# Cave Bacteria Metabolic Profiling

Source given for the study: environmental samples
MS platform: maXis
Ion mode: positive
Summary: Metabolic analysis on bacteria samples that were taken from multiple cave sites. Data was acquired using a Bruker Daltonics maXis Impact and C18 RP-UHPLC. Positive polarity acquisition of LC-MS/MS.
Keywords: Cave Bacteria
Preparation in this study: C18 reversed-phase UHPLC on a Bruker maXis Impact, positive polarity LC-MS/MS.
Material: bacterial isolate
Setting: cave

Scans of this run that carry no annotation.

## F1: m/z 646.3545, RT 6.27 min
peakList = [(105.0840,13),(114.9157,14),(127.0387,12),(162.0753,73),(240.2448,14),(299.1068,13),(313.2729,100),(314.2780,42),(320.0146,15),(382.9197,11),(393.1695,12),(400.2299,12),(449.2602,19),(644.5138,13)]

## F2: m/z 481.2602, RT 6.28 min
peakList = [(130.0847,12),(144.9396,6),(165.0408,7),(171.0056,7),(172.0976,12),(175.1495,7),(205.0703,6),(210.9357,7),(259.0034,7),(263.0403,7),(265.1723,7),(270.1022,7),(277.1386,7),(481.2607,100)]

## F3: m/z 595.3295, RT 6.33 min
peakList = [(297.1039,4),(315.1934,4),(317.1436,40),(318.1452,9),(323.1594,4),(335.1519,100),(335.2256,4),(336.1548,17),(336.2061,4),(353.1638,60),(354.1666,12),(539.2660,8),(540.2709,6),(595.3292,17)]

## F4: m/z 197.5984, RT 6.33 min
peakList = [(98.0568,20),(121.0471,17),(138.0730,28),(139.0591,18),(147.0739,24),(148.0628,40),(154.0750,31),(156.0791,43),(157.0668,24),(165.0840,100),(168.9942,16),(177.0867,24),(186.0881,17),(189.0586,35)]

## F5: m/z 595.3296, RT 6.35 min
peakList = [(172.0968,6),(297.0995,9),(317.1411,46),(318.1414,13),(323.1622,8),(335.1523,100),(336.1534,14),(353.1631,76),(354.1633,11),(355.1682,6),(539.2715,18),(540.2666,7),(593.3750,5),(595.3298,18)]

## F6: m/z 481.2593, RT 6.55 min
peakList = [(93.0675,6),(135.1134,8),(155.0114,7),(165.0614,6),(172.0961,13),(252.9515,6),(309.1302,10),(311.2550,9),(339.2796,10),(340.2909,8),(366.3461,6),(396.1168,6),(412.0958,7),(481.2631,100)]

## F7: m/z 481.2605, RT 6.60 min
peakList = [(171.9010,6),(172.0966,15),(216.0036,6),(217.8804,5),(219.1067,6),(258.0159,5),(264.1666,6),(286.9753,7),(339.2945,15),(347.9959,6),(362.1728,6),(414.7510,6),(474.1971,11),(481.2612,100)]

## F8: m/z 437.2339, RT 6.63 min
peakList = [(68.0953,9),(144.0625,9),(169.0495,9),(207.1050,9),(211.1480,9),(225.1462,11),(293.1277,9),(335.2185,11),(373.1841,9),(393.2318,9),(409.1994,10),(434.2402,10),(435.2346,11),(437.2346,100)]

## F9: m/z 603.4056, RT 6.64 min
peakList = [(172.0969,5),(179.0949,5),(181.0528,5),(191.0640,5),(320.6801,5),(355.1783,5),(372.1788,5),(408.2029,6),(439.1835,7),(501.2186,5),(547.3457,6),(582.1133,5),(583.3753,5),(603.4059,100)]

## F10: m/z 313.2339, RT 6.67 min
peakList = [(80.9644,16),(92.0596,14),(105.0324,19),(158.9297,16),(159.0140,12),(163.0322,13),(177.0207,13),(197.0490,11),(223.2057,11),(252.1806,12),(256.9760,10),(291.1028,11),(297.1820,12),(313.2361,100)]

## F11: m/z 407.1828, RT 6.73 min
peakList = [(97.1088,17),(121.0996,17),(220.1160,16),(224.0171,17),(251.1620,19),(296.1473,32),(297.1540,39),(302.1515,17),(313.1005,16),(317.9590,17),(341.2418,17),(347.3398,18),(363.1910,21),(407.1850,100)]

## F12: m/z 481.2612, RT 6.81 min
peakList = [(147.1157,7),(172.0949,16),(189.0860,7),(210.0618,7),(212.0849,7),(227.0710,9),(235.1756,7),(241.0834,9),(254.1036,11),(271.0602,7),(309.1734,7),(319.9956,7),(345.1921,10),(481.2593,100)]

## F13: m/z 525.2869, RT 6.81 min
peakList = [(85.0975,9),(104.1101,9),(110.0710,11),(121.0602,8),(147.0313,11),(172.0951,17),(254.0949,15),(280.9604,8),(294.0540,8),(312.1830,12),(319.9825,8),(340.1935,9),(345.1896,10),(525.2874,100)]

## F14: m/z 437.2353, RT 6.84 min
peakList = [(147.1181,9),(158.0772,9),(172.0960,11),(173.0830,8),(177.0920,8),(235.1444,12),(245.1128,8),(288.0719,8),(293.1616,7),(299.0689,8),(323.1871,8),(331.2038,8),(405.1664,8),(437.2351,100)]

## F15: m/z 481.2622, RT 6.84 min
peakList = [(84.9564,8),(130.0897,8),(158.0754,8),(172.0959,9),(186.1123,11),(229.0823,7),(237.1429,8),(239.0630,10),(254.1009,11),(287.0202,8),(307.1948,7),(359.2505,10),(370.0953,7),(481.2599,100)]

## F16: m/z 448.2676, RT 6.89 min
peakList = [(102.9553,13),(147.0844,18),(186.0917,12),(206.9877,12),(227.1490,12),(233.0741,14),(237.1400,13),(276.1184,24),(336.1453,21),(341.9044,13),(387.1674,13),(405.1624,12),(421.1294,22),(448.2645,100)]

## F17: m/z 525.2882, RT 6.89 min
peakList = [(122.1058,7),(159.0817,7),(202.0386,6),(223.1433,6),(224.9702,6),(267.1051,6),(280.0950,6),(288.9938,6),(323.9346,6),(327.1841,11),(331.2289,6),(349.2393,7),(403.9767,6),(525.2866,100)]

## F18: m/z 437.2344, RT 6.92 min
peakList = [(120.9968,11),(139.0840,11),(149.0290,13),(180.0031,12),(186.1215,12),(197.1321,11),(243.1308,18),(264.1278,10),(327.1876,11),(353.1393,10),(354.9721,10),(355.2605,14),(381.2333,12),(437.2354,100)]

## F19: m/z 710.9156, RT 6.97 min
peakList = [(184.1684,35),(185.1662,19),(205.0801,29),(205.1160,29),(212.1625,41),(213.1702,20),(215.1398,27),(268.1552,20),(341.2041,100),(353.2271,23),(356.2099,18),(365.1392,20),(448.2733,19),(543.8154,19)]

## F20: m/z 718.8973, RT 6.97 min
peakList = [(184.1705,33),(205.0770,15),(257.0449,15),(376.2133,16),(503.2918,19),(539.7967,18),(560.7958,31),(593.8432,18),(602.8517,23),(603.3495,30),(604.3474,23),(666.3813,16),(709.8937,22),(718.8969,100)]

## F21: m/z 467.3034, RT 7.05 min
peakList = [(83.0308,24),(87.0450,18),(104.9902,20),(165.0839,18),(172.0974,28),(203.0174,18),(211.0166,18),(221.2588,19),(237.9456,21),(312.8649,19),(313.2810,18),(323.2205,20),(332.1719,19),(467.3048,100)]

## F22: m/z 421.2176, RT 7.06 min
peakList = [(107.0842,8),(108.0429,9),(110.0731,7),(111.1183,8),(163.1133,8),(172.1121,11),(189.0044,9),(194.9506,9),(222.0696,8),(273.1358,8),(311.2595,11),(317.1655,8),(366.7987,8),(421.2178,100)]

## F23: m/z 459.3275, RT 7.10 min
peakList = [(97.1009,10),(113.1157,9),(161.0937,9),(164.1049,9),(173.1045,11),(200.0571,10),(244.1332,9),(255.9032,9),(283.2599,27),(285.1677,9),(293.1787,10),(305.1393,11),(323.1908,13),(459.3281,100)]

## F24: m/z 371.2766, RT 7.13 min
peakList = [(131.0856,9),(136.9286,9),(183.0041,9),(196.0819,9),(229.9256,9),(251.0837,9),(279.9751,9),(283.0167,9),(307.1844,9),(308.0037,10),(319.2150,9),(336.0378,9),(369.3002,16),(371.2774,100)]

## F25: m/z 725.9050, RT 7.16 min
peakList = [(357.8505,19),(442.7176,31),(446.2404,19),(546.7985,21),(551.2862,19),(555.8044,22),(556.3068,29),(602.8433,23),(603.3365,24),(707.9056,26),(716.8971,24),(717.4046,35),(717.8972,36),(725.9046,100)]

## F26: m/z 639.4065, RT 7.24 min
peakList = [(80.9518,7),(157.1023,7),(173.0157,7),(177.0630,7),(211.0484,7),(238.1175,7),(301.1434,13),(301.1766,7),(302.1087,7),(326.9217,7),(362.0707,8),(365.2359,7),(471.7893,7),(639.4062,100)]

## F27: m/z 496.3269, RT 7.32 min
peakList = [(101.0461,6),(117.0995,7),(130.0836,7),(172.0960,8),(257.0175,6),(268.1099,9),(325.2783,8),(327.2092,6),(328.1304,6),(347.0917,6),(355.9316,6),(447.2873,7),(494.2847,6),(496.3257,100)]

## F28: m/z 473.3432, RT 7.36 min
peakList = [(107.0512,4),(156.0625,6),(172.0959,6),(173.1322,25),(174.1349,7),(175.1347,7),(237.1644,5),(255.2087,4),(304.1564,4),(362.1577,8),(365.1940,5),(409.1321,6),(416.2785,5),(473.3435,100)]

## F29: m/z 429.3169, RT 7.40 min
peakList = [(82.0628,8),(157.0724,9),(164.0923,8),(173.0497,9),(173.1319,12),(180.1312,17),(211.0455,9),(223.9518,9),(301.2180,8),(340.1498,9),(343.1921,8),(413.2885,9),(427.3077,8),(429.3179,100)]

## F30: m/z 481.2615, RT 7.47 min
peakList = [(130.0932,6),(172.0968,9),(177.0603,6),(226.0717,5),(292.1789,5),(293.1855,5),(301.1360,9),(307.1168,5),(318.3562,5),(321.2390,8),(420.2259,5),(479.2601,7),(479.3178,7),(481.2606,100)]
